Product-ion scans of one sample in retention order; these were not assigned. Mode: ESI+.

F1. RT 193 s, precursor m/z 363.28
316.88 (12), 211.94 (13), 173.00 (12), 172.02 (20), 171.02 (100), 157.02 (15), 155.02 (48), 153.01 (23), 121.02 (33), 75.03 (22)

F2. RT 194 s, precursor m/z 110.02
105.02 (8), 99.01 (8), 98.51 (10), 97.01 (7), 96.01 (100), 93.51 (14), 87.01 (51), 86.51 (16), 84.50 (18), 84.00 (17)

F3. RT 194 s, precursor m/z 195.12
195.12 (19), 166.95 (29), 151.07 (17), 150.99 (17), 149.96 (13), 146.93 (15), 139.55 (13), 135.05 (100), 134.34 (13), 107.05 (43)

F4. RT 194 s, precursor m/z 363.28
363.27 (21), 217.95 (17), 173.01 (19), 171.02 (100), 156.02 (21), 155.02 (34), 153.00 (28), 137.02 (15), 121.02 (28), 84.96 (27)

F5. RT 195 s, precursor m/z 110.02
105.02 (38), 99.95 (48), 96.51 (34), 96.01 (63), 93.51 (22), 90.90 (31), 90.69 (24), 87.51 (41), 87.01 (100), 84.00 (30)

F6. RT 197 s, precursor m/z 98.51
98.51 (16), 96.01 (100), 95.51 (19), 93.51 (17), 93.01 (16), 87.00 (50), 86.00 (4), 84.50 (15), 84.01 (16), 77.50 (14)

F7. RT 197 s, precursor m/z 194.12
194.12 (20), 184.95 (8), 166.95 (17), 154.95 (9), 135.05 (100), 127.94 (8), 107.96 (9), 107.05 (44), 89.06 (7), 74.93 (11)

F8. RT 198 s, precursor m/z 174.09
151.94 (13), 149.94 (15), 149.13 (9), 134.92 (9), 131.93 (14), 126.93 (24), 122.02 (9), 102.95 (9), 92.90 (38), 90.91 (100)

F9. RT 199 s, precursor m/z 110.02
105.02 (59), 99.95 (38), 96.01 (100), 95.51 (30), 95.01 (26), 90.91 (26), 87.51 (29), 87.01 (69), 86.51 (39), 78.00 (36)

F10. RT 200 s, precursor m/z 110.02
105.02 (8), 99.95 (16), 96.01 (100), 93.51 (14), 87.96 (8), 87.51 (21), 87.01 (41), 86.51 (21), 84.00 (28), 75.00 (9)

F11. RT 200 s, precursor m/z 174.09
169.95 (18), 149.94 (54), 133.93 (24), 132.94 (28), 131.93 (49), 120.91 (15), 118.91 (21), 108.92 (64), 92.90 (54), 90.91 (100)

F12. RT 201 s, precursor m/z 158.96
146.97 (19), 136.96 (13), 131.98 (13), 126.97 (13), 108.96 (19), 102.09 (16), 97.01 (12), 90.95 (100), 88.02 (13), 76.26 (22)

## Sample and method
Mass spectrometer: maXis
Study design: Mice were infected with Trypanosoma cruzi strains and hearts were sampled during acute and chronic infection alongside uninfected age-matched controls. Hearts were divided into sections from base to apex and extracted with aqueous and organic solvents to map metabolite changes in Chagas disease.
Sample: run type: blank
Dataset: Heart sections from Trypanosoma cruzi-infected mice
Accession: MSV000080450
